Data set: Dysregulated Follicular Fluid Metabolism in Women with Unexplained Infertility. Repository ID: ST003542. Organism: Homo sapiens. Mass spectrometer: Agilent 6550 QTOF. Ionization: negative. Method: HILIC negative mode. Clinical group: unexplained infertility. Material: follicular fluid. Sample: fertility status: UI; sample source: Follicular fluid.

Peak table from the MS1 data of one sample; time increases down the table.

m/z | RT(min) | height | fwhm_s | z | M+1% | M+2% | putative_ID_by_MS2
118.9280 | 4.60 | 3.9e3 | 26 | - | - | - |
644.2848 | 4.60 | 3.9e3 | 18 | - | - | - |
640.2655 | 4.60 | 3.6e3 | 18 | - | - | - |
594.3703 | 4.60 | 3.6e3 | 18 | - | - | - |
568.3570 | 4.66 | 2.6e5 | 21 | 1 | 26 | 4 |
564.3258 | 4.66 | 2.0e5 | 17 | 1 | 27 | - |
566.3406 | 4.66 | 1.2e5 | 17 | 1 | 25 | - |
504.3044 | 4.66 | 9.7e4 | 17 | 1 | 24 | - |
554.2975 | 4.66 | 8.0e4 | 17 | 1 | 23 | - |
506.3194 | 4.66 | 6.0e4 | 17 | 1 | 24 | - |
556.3079 | 4.66 | 5.8e4 | 17 | - | - | - |
624.2860 | 4.66 | 3.0e4 | 17 | 1 | 28 | 12 |
614.2564 | 4.66 | 1.5e4 | 25 | 1 | 29 | 38 |
648.2852 | 4.66 | 7.9e3 | 21 | - | - | - |
494.3201 | 4.66 | 7.0e3 | 17 | - | - | - |
604.2273 | 4.66 | 6.7e3 | 40 | 1 | 23 | 68 |
279.2290 | 4.66 | 5.2e3 | 17 | - | - | - |
544.3142 | 4.66 | 4.8e3 | 21 | - | - | - |
638.2575 | 4.66 | 4.3e3 | 21 | - | - | - |
540.3265 | 4.74 | 9.9e5 | 20 | 1 | 27 | 4 |
480.3056 | 4.74 | 5.9e5 | 20 | 1 | 23 | 3 |
530.2977 | 4.74 | 4.1e5 | 20 | 1 | 23 | 30 |
255.2290 | 4.74 | 2.0e4 | 20 | 1 | 18 | - |
538.3101 | 4.74 | 1.3e4 | 15 | 1 | 26 | - |
526.3100 | 4.74 | 8.9e3 | 19 | - | - | - |
478.2886 | 4.74 | 8.7e3 | 15 | - | - | - |
624.3811 | 4.74 | 7.6e3 | 15 | - | - | - |
466.2901 | 4.74 | 5.7e3 | 19 | - | - | - |
552.3602 | 4.74 | 5.1e3 | 20 | - | - | - |
516.2819 | 4.74 | 3.6e3 | 15 | - | - | - |
623.3356 | 4.74 | 3.1e3 | 20 | - | - | - |
512.2934 | 4.79 | 1.7e4 | 15 | 1 | 25 | - |
452.2726 | 4.79 | 1.2e4 | 15 | - | - | - |
526.3429 | 4.79 | 9.1e3 | 15 | - | - | - |
502.2667 | 4.79 | 7.3e3 | 15 | - | - | - |
466.3229 | 4.79 | 7.3e3 | 15 | - | - | - |
185.1150 | 4.79 | 4.6e3 | 15 | - | - | - |
311.2183 | 4.85 | 4.8e3 | 18 | - | - | - |
538.9548 | 4.85 | 3.0e3 | 18 | - | - | - |
896.5760 | 4.95 | 5.3e3 | 11 | - | - | - |
906.6069 | 4.95 | 5.2e3 | 12 | - | - | - |
195.0478 | 4.95 | 3.0e3 | 29 | - | - | - |
593.4724 | 4.99 | 5.1e3 | 20 | - | - | - |
569.4723 | 4.99 | 4.0e3 | 9 | - | - | - |
284.2195 | 5.00 | 8.4e3 | 6 | - | - | - |
591.4567 | 5.00 | 5.5e3 | 17 | 1 | 38 | - |
567.4565 | 5.00 | 3.7e3 | 19 | 1 | 38 | - |
638.9464 | 5.00 | 3.5e3 | 6 | - | - | - |
129.0532 | 5.04 | 4.1e4 | 14 | 1 | 7 | - |
345.2031 | 5.05 | 9.6e3 | 10 | - | - | - |
605.3992 | 5.15 | 7.1e3 | 10 | - | - | - |
464.3097 | 5.15 | 6.4e3 | 13 | - | - | - |
436.2787 | 5.22 | 9.1e3 | 10 | - | - | - |
197.8048 | 5.26 | 2.9e4 | 31 | - | - | - |
478.2888 | 5.26 | 2.9e4 | 11 | 1 | 26 | - | LPE 18:1, C23H46NO7P [M-H]-
195.8079 | 5.26 | 2.5e4 | 30 | - | - | - |
500.2736 | 5.26 | 1.6e4 | 11 | 1 | 24 | - | LPE 20:4, C25H44NO7P [M-H]-
199.8016 | 5.26 | 1.4e4 | 31 | - | - | - |
524.2733 | 5.26 | 4.5e3 | 11 | - | - | - |
115.0375 | 5.26 | 4.1e3 | 14 | - | - | - |
345.0847 | 5.26 | 3.6e3 | 42 | - | - | - |
187.0945 | 5.26 | 3.3e3 | 27 | - | - | - |
201.7987 | 5.26 | 3.2e3 | 22 | - | - | - |
476.2732 | 5.33 | 4.1e4 | 11 | 1 | 23 | - | LPE 18:2, C23H44NO7P [M-H]-
452.2736 | 5.33 | 4.0e4 | 11 | 1 | 22 | - | LPE 16:0, C21H44NO7P [M-H]-
160.8391 | 5.33 | 1.1e4 | 35 | - | - | - |
162.8362 | 5.33 | 9.3e3 | 35 | - | - | - |
153.0172 | 5.33 | 4.1e3 | 46 | - | - | - |
243.0586 | 5.33 | 3.9e3 | 17 | - | - | - |
485.2188 | 5.37 | 4.2e3 | 33 | - | - | - |
164.8332 | 5.37 | 3.0e3 | 35 | - | - | - |
885.5440 | 5.41 | 2.5e5 | 14 | 1 | 48 | 24 | PI 38:4, C47H83O13P [M-H]-
857.5113 | 5.41 | 1.9e4 | 14 | 1 | 53 | - |
883.5259 | 5.41 | 1.2e4 | 14 | 1 | 44 | - |
859.5258 | 5.41 | 1.2e4 | 17 | 1 | 47 | - | PI 36:3, C45H81O13P [M-H]-
498.2842 | 5.41 | 1.2e4 | 11 | - | - | - |
579.3842 | 5.41 | 1.2e4 | 11 | - | - | - |
911.5538 | 5.41 | 5.9e3 | 14 | 1 | 55 | - |
909.5422 | 5.41 | 5.6e3 | 14 | 1 | 58 | - |
329.1566 | 5.41 | 4.3e3 | 17 | - | - | - |
861.5434 | 5.50 | 8.4e4 | 13 | 1 | 44 | - |
833.5114 | 5.50 | 3.0e4 | 13 | 1 | 43 | - |
835.5261 | 5.50 | 2.5e4 | 13 | 1 | 40 | - |
112.9833 | 5.67 | 9.7e4 | 19 | 1 | 2 | 1 |
248.9596 | 5.67 | 8.8e4 | 17 | 1 | 4 | 1 |
316.9439 | 5.67 | 7.7e4 | 16 | 1 | 5 | 2 |
384.9308 | 5.67 | 5.1e4 | 16 | 1 | 6 | 3 |
452.9175 | 5.67 | 4.0e4 | 16 | 1 | 7 | 3 |
520.9042 | 5.67 | 3.1e4 | 16 | 1 | 9 | 4 |
588.8913 | 5.67 | 2.5e4 | 16 | 1 | 9 | - |
180.9699 | 5.67 | 2.5e4 | 19 | - | - | - |
656.8774 | 5.67 | 1.3e4 | 16 | 1 | 13 | - |
306.9149 | 5.67 | 1.2e4 | 19 | - | - | - |
102.9545 | 5.67 | 1.0e4 | 25 | - | - | - |
238.9279 | 5.67 | 9.0e3 | 19 | - | - | - |
374.9016 | 5.67 | 8.8e3 | 19 | - | - | - |
724.8647 | 5.67 | 7.8e3 | 16 | 1 | 14 | - |
442.8887 | 5.67 | 7.1e3 | 19 | - | - | - |
510.8753 | 5.67 | 5.9e3 | 19 | - | - | - |
578.8623 | 5.67 | 5.7e3 | 19 | - | - | - |
792.8511 | 5.67 | 5.4e3 | 16 | - | - | - |
240.9253 | 5.67 | 3.7e3 | 22 | - | - | - |
126.9020 | 5.67 | 3.3e3 | 16 | - | - | - |
104.9514 | 5.67 | 3.0e3 | 26 | - | - | - |
117.0532 | 5.72 | 1.2e4 | 10 | - | - | - |
308.9118 | 5.72 | 3.9e3 | 19 | - | - | - |
646.8490 | 5.72 | 3.4e3 | 19 | - | - | - |
860.8381 | 5.72 | 3.1e3 | 14 | - | - | - |
448.3016 | 5.82 | 1.1e4 | 12 | 1 | 26 | - |
164.0688 | 5.87 | 1.6e4 | 13 | 1 | 11 | - |
232.0552 | 5.87 | 8.2e3 | 11 | - | - | - |
198.0715 | 5.95 | 3.9e3 | 14 | - | - | - |
130.0848 | 5.98 | 9.2e3 | 12 | 1 | 7 | - |
175.0402 | 6.01 | 4.1e4 | 29 | 1 | 12 | 4 |
154.9933 | 6.01 | 3.0e3 | 11 | - | - | - |
329.1560 | 6.03 | 4.1e3 | 13 | 1 | 18 | - |
178.0479 | 6.07 | 5.8e4 | 11 | 1 | 13 | 1 |
396.1190 | 6.07 | 5.3e4 | 11 | 1 | 19 | 8 |
418.1003 | 6.07 | 6.9e3 | 11 | - | - | - |
134.0584 | 6.07 | 6.8e3 | 11 | - | - | - |
246.0347 | 6.07 | 3.4e3 | 7 | - | - | - |
245.0899 | 6.12 | 2.3e5 | 11 | 1 | 13 | - |
203.0791 | 6.12 | 1.9e4 | 12 | 1 | 15 | - |
224.0586 | 6.12 | 1.4e4 | 11 | 1 | 20 | - |
313.0761 | 6.12 | 1.1e4 | 11 | - | - | - |
425.1513 | 6.12 | 1.1e4 | 9 | - | - | - |
303.0475 | 6.12 | 9.6e3 | 11 | - | - | - |
116.0473 | 6.12 | 8.8e3 | 11 | - | - | - |
116.0330 | 6.12 | 8.7e3 | 11 | - | - | - |
201.1002 | 6.12 | 7.2e3 | 9 | - | - | - |
267.0692 | 6.12 | 4.9e3 | 11 | - | - | - |
397.1666 | 6.12 | 4.3e3 | 23 | 1 | 23 | - |
358.1091 | 6.12 | 3.7e3 | 11 | - | - | - |
277.0693 | 6.19 | 3.3e3 | 23 | - | - | - |
367.1015 | 6.21 | 2.2e5 | 23 | 1 | 12 | - |
366.1044 | 6.21 | 4.6e4 | 23 | - | - | - |
148.0409 | 6.21 | 3.3e3 | 14 | - | - | - |
103.0378 | 6.25 | 2.6e4 | 10 | - | - | - |
291.0856 | 6.25 | 1.3e4 | 14 | 1 | 12 | - | C15H15O6-
283.0992 | 6.25 | 9.1e3 | 10 | - | - | - |
517.3126 | 6.25 | 3.5e3 | 23 | - | - | - |
146.0796 | 6.30 | 4.5e3 | 11 | - | - | - |
113.0219 | 6.30 | 4.3e3 | 23 | - | - | - |
263.1012 | 6.30 | 4.0e3 | 12 | - | - | - |
124.9888 | 6.36 | 2.4e4 | 19 | - | - | - |
317.0892 | 6.36 | 4.4e3 | 12 | - | - | - |
364.0921 | 6.36 | 3.7e3 | 23 | - | - | - |
215.0294 | 6.39 | 6.6e4 | 26 | 1 | 8 | 33 |
369.1075 | 6.39 | 6.5e3 | 23 | 1 | 17 | - |
116.0693 | 6.41 | 7.9e3 | 12 | - | - | - |
399.1085 | 6.45 | 6.1e3 | 16 | 1 | 27 | - |
289.0654 | 6.45 | 3.2e3 | 12 | - | - | - |
169.0112 | 6.54 | 2.6e4 | 50 | - | - | - |
318.0913 | 6.54 | 4.8e3 | 11 | - | - | - |
174.0376 | 6.56 | 4.6e3 | 28 | - | - | - |
326.0254 | 6.56 | 3.8e3 | 55 | - | - | - |
180.0633 | 6.64 | 2.2e4 | 12 | 1 | 10 | - |
124.0047 | 6.64 | 2.2e4 | 9 | - | - | - |
195.8073 | 6.71 | 1.0e4 | 50 | - | - | - |
265.0523 | 6.75 | 1.0e4 | 67 | 1 | 13 | - |
111.0062 | 6.75 | 8.0e3 | 35 | - | - | - |
134.8627 | 6.75 | 6.9e3 | 50 | - | - | - |
173.0057 | 6.75 | 5.4e3 | 27 | - | - | - |
197.8043 | 6.80 | 1.2e4 | 51 | - | - | - |
130.0846 | 6.80 | 9.9e3 | 12 | - | - | - |
265.1438 | 6.80 | 7.0e3 | 51 | 1 | 13 | 9 |
199.8011 | 6.80 | 5.2e3 | 50 | - | - | - |
292.1356 | 6.80 | 5.1e3 | 12 | 1 | 24 | - |
441.1919 | 6.80 | 4.9e3 | 44 | 1 | 23 | - |
255.8179 | 6.80 | 4.1e3 | 44 | - | - | - |
353.1398 | 6.80 | 3.2e3 | 47 | - | - | - |
293.1739 | 6.80 | 3.0e3 | 51 | 1 | 23 | - |
125.0217 | 6.83 | 7.4e3 | 50 | - | - | - |
219.8417 | 6.83 | 5.6e3 | 50 | - | - | - |
257.8148 | 6.83 | 4.1e3 | 50 | - | - | - |
221.8387 | 6.83 | 3.3e3 | 50 | - | - | - |
130.0482 | 6.85 | 3.4e3 | 12 | - | - | - |
153.0163 | 6.89 | 1.3e4 | 50 | - | - | - |
109.0269 | 6.89 | 8.2e3 | 50 | - | - | - |
192.0843 | 6.91 | 9.2e3 | 11 | 1 | 8 | - |
247.0371 | 6.95 | 2.7e4 | 41 | 1 | 12 | 41 |
345.0840 | 6.95 | 9.7e3 | 42 | - | - | - |
377.0809 | 6.98 | 6.8e4 | 10 | 1 | 13 | 32 |
341.1040 | 6.98 | 7.1e3 | 10 | 1 | 22 | - |
393.2721 | 6.98 | 3.0e3 | 41 | 1 | 24 | - |
173.0999 | 7.03 | 7.4e3 | 24 | - | - | - |
222.0947 | 7.03 | 4.6e3 | 18 | - | - | - |
275.0592 | 7.03 | 4.0e3 | 7 | - | - | - |
118.0483 | 7.08 | 5.2e3 | 12 | - | - | - |
347.0796 | 7.08 | 3.7e3 | 42 | - | - | - |
416.1205 | 7.08 | 3.4e3 | 41 | - | - | - |
116.0692 | 7.10 | 9.5e3 | 13 | - | - | - |
274.0475 | 7.13 | 5.6e3 | 42 | - | - | - |
278.1201 | 7.13 | 5.2e3 | 13 | 1 | 19 | - |
619.2816 | 7.19 | 8.7e3 | 12 | 1 | 24 | - |
621.2964 | 7.19 | 3.3e3 | 13 | - | - | - |
145.0590 | 7.24 | 2.2e5 | 11 | 1 | 6 | - |
127.0486 | 7.24 | 3.2e4 | 11 | - | - | - |
128.0329 | 7.24 | 1.4e4 | 11 | - | - | - |
242.0763 | 7.24 | 9.5e3 | 8 | - | - | - |
